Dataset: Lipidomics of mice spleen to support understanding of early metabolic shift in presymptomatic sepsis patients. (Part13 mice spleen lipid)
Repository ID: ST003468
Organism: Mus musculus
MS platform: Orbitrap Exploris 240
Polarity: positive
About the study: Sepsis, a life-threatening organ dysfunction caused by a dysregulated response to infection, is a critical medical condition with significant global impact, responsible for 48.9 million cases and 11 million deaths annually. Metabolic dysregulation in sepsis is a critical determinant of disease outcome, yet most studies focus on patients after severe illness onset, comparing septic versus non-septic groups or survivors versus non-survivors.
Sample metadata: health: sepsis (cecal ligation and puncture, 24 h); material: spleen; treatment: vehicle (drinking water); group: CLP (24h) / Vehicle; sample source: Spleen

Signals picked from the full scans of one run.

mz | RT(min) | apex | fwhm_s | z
371.240 | 4.03 | 3.9e5 | 5 | 1
780.191 | 4.03 | 2.9e5 | 4 | -
706.193 | 4.04 | 2.7e6 | 4 | 1
760.254 | 4.04 | 2.6e6 | 5 | 1
822.147 | 4.04 | 2.4e6 | 5 | -
823.148 | 4.04 | 2.1e6 | 5 | 1
586.438 | 4.04 | 1.7e6 | 4 | 1
513.349 | 4.04 | 1.3e6 | 4 | 1
597.115 | 4.04 | 3.0e5 | 3 | 1
732.223 | 4.05 | 3.6e6 | 5 | 1
709.147 | 4.05 | 1.5e6 | 5 | 1
746.239 | 4.05 | 1.4e6 | 5 | 1
725.121 | 4.05 | 7.2e5 | 5 | 1
841.500 | 4.05 | 3.8e5 | 5 | 1
850.179 | 4.05 | 3.5e5 | 5 | 1
805.120 | 4.05 | 2.9e5 | 4 | 1
558.405 | 4.05 | 2.7e5 | 4 | 1
836.544 | 4.06 | 2.8e6 | 5 | 1
572.421 | 4.06 | 4.7e5 | 4 | 1
819.517 | 4.06 | 4.5e5 | 5 | 1
429.089 | 4.06 | 4.3e5 | 6 | 1
538.181 | 4.08 | 2.6e6 | 5 | 1
398.399 | 4.08 | 6.8e5 | 4 | 1
508.376 | 4.08 | 4.5e5 | 5 | 1
529.494 | 4.08 | 3.6e5 | 5 | 1
515.479 | 4.08 | 3.4e5 | 5 | 1
492.403 | 4.09 | 2.5e6 | 5 | 1
543.510 | 4.09 | 2.3e6 | 4 | 1
852.230 | 4.09 | 1.5e6 | 5 | -
853.231 | 4.09 | 1.3e6 | 5 | 1
270.243 | 4.09 | 4.3e5 | 4 | 1
419.316 | 4.10 | 2.8e5 | 20 | 1
338.342 | 4.12 | 3.5e6 | 5 | 1
706.212 | 4.12 | 1.8e6 | 5 | 1
505.087 | 4.12 | 1.8e6 | 4 | 1
723.143 | 4.12 | 1.1e6 | 5 | 1
577.127 | 4.12 | 9.6e5 | 4 | 1
675.677 | 4.12 | 6.6e5 | 5 | 1
489.055 | 4.12 | 6.5e5 | 5 | -
312.326 | 4.12 | 5.2e5 | 5 | -
746.260 | 4.12 | 5.0e5 | 5 | 1
490.056 | 4.12 | 4.0e5 | 4 | -
297.279 | 4.12 | 3.5e5 | 4 | -
730.245 | 4.13 | 2.7e6 | 5 | 1
707.168 | 4.13 | 1.4e6 | 4 | 1
685.186 | 4.13 | 1.1e6 | 5 | 1
764.161 | 4.15 | 3.6e5 | 3 | -
623.235 | 4.15 | 3.2e5 | 5 | -
371.101 | 4.16 | 2.5e6 | 5 | 1
503.107 | 4.16 | 2.1e6 | 4 | 1
638.271 | 4.16 | 1.8e6 | 4 | 1
299.062 | 4.16 | 1.5e6 | 4 | -
617.153 | 4.16 | 1.1e6 | 4 | 1
203.086 | 4.16 | 1.0e6 | 4 | -
598.285 | 4.16 | 4.2e5 | 4 | -
209.102 | 4.16 | 4.0e5 | 5 | -
601.180 | 4.16 | 3.5e5 | 4 | -
602.179 | 4.16 | 3.4e5 | 3 | -
300.061 | 4.16 | 3.2e5 | 3 | -
652.285 | 4.16 | 3.0e5 | 5 | -
350.892 | 4.16 | 2.8e5 | 52 | -
415.037 | 4.16 | 2.7e5 | 5 | -
598.148 | 4.17 | 1.3e6 | 9 | 1
593.158 | 4.17 | 8.1e5 | 7 | 1
628.248 | 4.17 | 5.4e5 | 4 | -
610.240 | 4.17 | 4.8e5 | 3 | 1
281.053 | 4.17 | 3.6e5 | 5 | -
536.165 | 4.17 | 3.6e5 | 5 | -
739.887 | 4.17 | 3.2e5 | 5 | -
601.147 | 4.17 | 3.0e5 | 4 | -
634.150 | 4.17 | 2.7e5 | 7 | -
503.887 | 4.18 | 3.7e6 | 5 | 2
1006.768 | 4.18 | 1.1e6 | 5 | 1
633.150 | 4.18 | 2.9e5 | 7 | -
822.147 | 4.19 | 2.0e6 | 4 | 1
656.225 | 4.19 | 6.8e5 | 7 | 1
934.639 | 4.19 | 4.8e5 | 3 | 1
336.260 | 4.19 | 4.4e5 | 5 | 3
850.178 | 4.19 | 4.2e5 | 3 | 1
671.243 | 4.19 | 3.7e5 | 7 | -
955.569 | 4.19 | 3.2e5 | 3 | 1
642.211 | 4.20 | 2.8e6 | 4 | 1
586.438 | 4.21 | 2.8e5 | 5 | 1
852.230 | 4.25 | 8.4e5 | 6 | 1
758.276 | 4.26 | 8.2e5 | 5 | 1
685.187 | 4.26 | 7.7e5 | 5 | -
686.187 | 4.26 | 5.8e5 | 5 | 1
723.143 | 4.26 | 3.7e5 | 5 | 1
707.169 | 4.26 | 3.4e5 | 5 | 1
730.245 | 4.27 | 1.7e6 | 4 | 1
812.544 | 4.28 | 1.6e6 | 5 | 1
795.517 | 4.28 | 4.1e5 | 5 | 1
538.181 | 4.30 | 2.0e6 | 5 | 1
431.105 | 4.30 | 3.0e5 | 5 | 1
598.148 | 4.32 | 6.6e5 | 5 | 1
886.559 | 4.34 | 4.0e5 | 4 | 1
809.223 | 4.34 | 3.7e5 | 5 | -
856.512 | 4.34 | 3.5e5 | 5 | 1
488.395 | 4.35 | 7.7e5 | 5 | 1
726.531 | 4.36 | 3.0e6 | 4 | 1
670.468 | 4.36 | 2.2e6 | 5 | 1
698.499 | 4.36 | 7.9e5 | 4 | 1
850.180 | 4.36 | 5.4e5 | 5 | 1
838.559 | 4.36 | 4.4e5 | 5 | 1
730.142 | 4.36 | 3.7e5 | 7 | -
822.147 | 4.37 | 2.6e6 | 5 | 1
712.516 | 4.37 | 4.2e5 | 5 | 1
574.439 | 4.37 | 3.9e5 | 4 | 1
864.194 | 4.37 | 2.8e5 | 4 | 1
714.250 | 4.38 | 1.0e6 | 4 | 1
818.242 | 4.38 | 9.2e5 | 8 | 1
429.089 | 4.38 | 5.6e5 | 13 | -
707.169 | 4.38 | 3.3e5 | 7 | -
804.227 | 4.39 | 1.9e6 | 6 | 1
223.064 | 4.39 | 3.9e5 | 12 | -
788.195 | 4.39 | 2.7e5 | 8 | -
783.110 | 4.40 | 2.4e6 | 6 | 1
727.143 | 4.40 | 1.4e6 | 7 | 1
503.887 | 4.40 | 9.9e5 | 5 | 2
854.229 | 4.40 | 5.0e5 | 5 | -
767.135 | 4.40 | 4.1e5 | 5 | 1
667.177 | 4.41 | 1.8e6 | 7 | 1
808.224 | 4.41 | 5.8e5 | 9 | -
745.154 | 4.41 | 4.9e5 | 6 | 1
810.222 | 4.41 | 2.8e5 | 10 | 1
822.236 | 4.41 | 2.8e5 | 9 | -
836.254 | 4.42 | 7.7e5 | 5 | 1
496.473 | 4.42 | 4.6e5 | 5 | 1
337.274 | 4.42 | 3.6e5 | 5 | 1
1006.769 | 4.42 | 3.0e5 | 6 | 1
788.544 | 4.43 | 2.3e6 | 5 | 1
780.191 | 4.43 | 1.8e6 | 5 | -
781.191 | 4.43 | 1.5e6 | 5 | 1
771.517 | 4.43 | 6.9e5 | 5 | 1
758.276 | 4.43 | 6.0e5 | 7 | 1
793.499 | 4.43 | 3.7e5 | 5 | 1
355.070 | 4.45 | 1.2e6 | 5 | 1
221.084 | 4.45 | 7.0e5 | 5 | -
535.170 | 4.45 | 6.8e5 | 9 | -
536.170 | 4.45 | 4.5e5 | 6 | 1
239.095 | 4.47 | 8.6e5 | 5 | 1
573.126 | 4.47 | 4.4e5 | 5 | 1
1028.227 | 4.47 | 3.8e5 | 9 | 1
282.905 | 4.47 | 2.9e5 | 52 | -
580.228 | 4.48 | 2.2e6 | 5 | 1
422.399 | 4.48 | 1.8e6 | 5 | 1
972.164 | 4.48 | 1.3e6 | 9 | 1
926.248 | 4.48 | 2.7e5 | 5 | 1
829.584 | 4.51 | 3.6e6 | 4 | 1
857.615 | 4.51 | 7.9e5 | 4 | 1
842.579 | 4.51 | 3.6e5 | 4 | -
828.566 | 4.51 | 3.1e5 | 4 | -
806.507 | 4.51 | 3.0e5 | 4 | 1
843.601 | 4.52 | 1.0e6 | 4 | 1
224.128 | 4.53 | 8.2e5 | 55 | -
714.249 | 4.53 | 5.3e5 | 5 | 1
412.306 | 4.54 | 4.9e5 | 5 | 2
751.619 | 4.55 | 3.3e6 | 5 | 1
376.313 | 4.55 | 3.0e6 | 5 | 2
823.604 | 4.55 | 1.0e6 | 5 | 1
203.086 | 4.55 | 4.5e5 | 5 | -
837.200 | 4.55 | 3.5e5 | 4 | 1
762.217 | 4.55 | 2.9e5 | 5 | 1
1001.195 | 4.55 | 2.8e5 | 10 | 1
202.078 | 4.56 | 1.9e6 | 5 | 1
299.062 | 4.56 | 1.4e6 | 5 | 1
654.210 | 4.56 | 9.3e5 | 4 | 1
297.082 | 4.56 | 8.8e5 | 5 | 1
836.201 | 4.56 | 3.9e5 | 7 | -
640.195 | 4.58 | 3.1e6 | 5 | 1
633.092 | 4.58 | 4.8e5 | 4 | 1
626.179 | 4.59 | 3.9e5 | 5 | 1
736.543 | 4.60 | 3.1e5 | 5 | -
658.439 | 4.61 | 9.0e5 | 4 | 1
778.210 | 4.61 | 3.8e5 | 6 | 1
834.274 | 4.61 | 3.0e5 | 5 | 1
490.233 | 4.63 | 4.6e5 | 5 | 1
743.175 | 4.64 | 6.0e5 | 6 | 1
806.243 | 4.64 | 5.2e5 | 6 | 1
653.124 | 4.64 | 2.7e5 | 7 | 1
888.575 | 4.69 | 6.5e5 | 5 | 1
792.245 | 4.74 | 3.1e6 | 5 | -
268.978 | 4.75 | 3.4e6 | 5 | -
223.064 | 4.75 | 3.0e6 | 5 | -
227.022 | 4.75 | 2.1e6 | 6 | -
415.037 | 4.75 | 1.8e6 | 3 | -
761.210 | 4.75 | 1.2e6 | 7 | -
778.110 | 4.76 | 3.7e6 | 5 | -
225.043 | 4.76 | 3.4e6 | 6 | -
503.107 | 4.76 | 3.2e6 | 5 | -
430.090 | 4.76 | 1.9e6 | 6 | -
520.139 | 4.76 | 1.7e6 | 3 | -
285.010 | 4.77 | 2.9e6 | 5 | -
519.138 | 4.77 | 2.8e6 | 5 | -
297.083 | 4.77 | 2.5e6 | 6 | -
227.451 | 4.77 | 2.3e6 | 5 | -
281.051 | 4.77 | 1.7e6 | 4 | -
791.248 | 4.78 | 2.9e6 | 6 | -
653.442 | 4.82 | 2.0e6 | 2 | -
713.517 | 4.82 | 1.1e6 | 3 | -
